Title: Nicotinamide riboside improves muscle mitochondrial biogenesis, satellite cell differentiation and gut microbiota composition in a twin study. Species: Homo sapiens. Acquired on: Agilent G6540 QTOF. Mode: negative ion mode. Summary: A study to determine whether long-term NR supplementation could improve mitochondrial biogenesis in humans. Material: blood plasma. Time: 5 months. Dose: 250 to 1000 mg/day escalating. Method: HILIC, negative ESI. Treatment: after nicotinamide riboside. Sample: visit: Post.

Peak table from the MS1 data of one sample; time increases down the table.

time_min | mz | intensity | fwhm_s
5.34 | 416.999 | 8.9e2 | 21
5.34 | 448.994 | 8.4e2 | 15
5.34 | 434.991 | 8.3e2 | 4
5.35 | 94.995 | 1.2e3 | 18
5.35 | 130.992 | 1.1e3 | 27
5.35 | 458.992 | 1.1e3 | 39
5.35 | 456.992 | 9.9e2 | 32
5.35 | 399.000 | 9.6e2 | 9
5.35 | 526.994 | 9.1e2 | 3
5.35 | 421.000 | 9.0e2 | 15
5.35 | 534.996 | 8.6e2 | 26
5.36 | 368.994 | 1.1e3 | 23
5.36 | 505.004 | 9.9e2 | 6
5.36 | 388.998 | 9.6e2 | 15
5.36 | 479.002 | 9.5e2 | 12
5.36 | 648.999 | 8.5e2 | 9
5.36 | 692.999 | 8.4e2 | 13
5.36 | 380.993 | 8.4e2 | 18
5.36 | 731.002 | 8.3e2 | 26
5.37 | 400.999 | 1.1e3 | 18
5.37 | 386.996 | 1.0e3 | 13
5.37 | 388.993 | 1.0e3 | 14
5.37 | 300.994 | 9.9e2 | 13
5.37 | 402.995 | 9.1e2 | 13
5.38 | 180.973 | 1.2e3 | 10
5.38 | 365.000 | 8.5e2 | 5
5.39 | 440.996 | 1.2e3 | 48
5.39 | 118.993 | 1.2e3 | 9
5.39 | 192.991 | 1.1e3 | 20
5.39 | 499.004 | 9.2e2 | 7
5.39 | 475.002 | 8.4e2 | 2
5.40 | 414.998 | 9.7e2 | 7
5.40 | 520.993 | 9.3e2 | 17
5.40 | 208.984 | 8.3e2 | 31
5.40 | 703.002 | 8.2e2 | 8
5.40 | 650.997 | 8.1e2 | 6
5.41 | 485.002 | 1.1e3 | 10
5.41 | 523.002 | 9.1e2 | 10
5.41 | 320.998 | 9.0e2 | 25
5.41 | 410.996 | 8.8e2 | 15
5.42 | 341.000 | 1.3e3 | 14
5.42 | 350.997 | 1.1e3 | 9
5.42 | 386.989 | 9.6e2 | 21
5.42 | 518.997 | 9.2e2 | 33
5.42 | 573.000 | 8.8e2 | 24
5.42 | 733.009 | 8.3e2 | 9
5.43 | 316.950 | 1.1e3 | 4
5.43 | 560.998 | 1.1e3 | 24
5.43 | 334.995 | 1.0e3 | 7
5.43 | 605.001 | 9.8e2 | 14
5.43 | 592.996 | 9.1e2 | 17
5.43 | 823.003 | 8.6e2 | 17
5.43 | 286.991 | 8.1e2 | 15
5.44 | 101.024 | 1.1e3 | 13
5.44 | 438.997 | 1.1e3 | 18
5.44 | 614.998 | 1.1e3 | 17
5.44 | 547.004 | 8.9e2 | 10
5.44 | 597.004 | 8.3e2 | 6
5.45 | 450.996 | 1.1e3 | 15
5.45 | 452.996 | 1.0e3 | 28
5.45 | 685.002 | 9.9e2 | 11
5.45 | 332.997 | 9.9e2 | 37
5.45 | 382.995 | 9.3e2 | 10
5.45 | 563.003 | 9.3e2 | 11
5.45 | 292.988 | 9.2e2 | 10
5.45 | 506.999 | 8.7e2 | 6
5.46 | 540.992 | 9.4e2 | 6
5.46 | 530.994 | 8.4e2 | 4
5.46 | 598.999 | 8.4e2 | 12
5.46 | 574.998 | 8.3e2 | 10
5.46 | 608.995 | 8.2e2 | 17
5.47 | 336.994 | 9.8e2 | 18
5.47 | 180.988 | 9.3e2 | 9
5.48 | 370.993 | 1.0e3 | 4
5.48 | 396.993 | 9.1e2 | 10
5.49 | 548.998 | 8.2e2 | 5
5.50 | 432.993 | 1.1e3 | 7
5.50 | 566.991 | 1.1e3 | 10
5.51 | 543.010 | 1.3e3 | 3
5.51 | 418.002 | 1.3e3 | 2
5.51 | 565.005 | 1.2e3 | 6
5.51 | 350.992 | 1.1e3 | 9
5.51 | 815.021 | 9.6e2 | 4
5.52 | 376.986 | 1.1e3 | 7
5.52 | 280.984 | 1.1e3 | 6
5.52 | 338.997 | 9.9e2 | 17
5.52 | 564.996 | 9.7e2 | 8
5.52 | 538.997 | 8.3e2 | 26
5.52 | 566.999 | 8.2e2 | 6
5.54 | 268.988 | 1.1e3 | 7
5.55 | 373.006 | 9.8e2 | 7
5.56 | 568.996 | 8.5e2 | 30
5.59 | 591.002 | 9.1e2 | 6
5.61 | 300.992 | 1.0e3 | 9
5.61 | 380.998 | 8.9e2 | 4
5.63 | 452.924 | 1.2e3 | 2
5.63 | 384.936 | 1.0e3 | 4
5.67 | 418.996 | 9.7e2 | 8
5.67 | 549.002 | 9.4e2 | 7
5.68 | 432.998 | 9.5e2 | 10
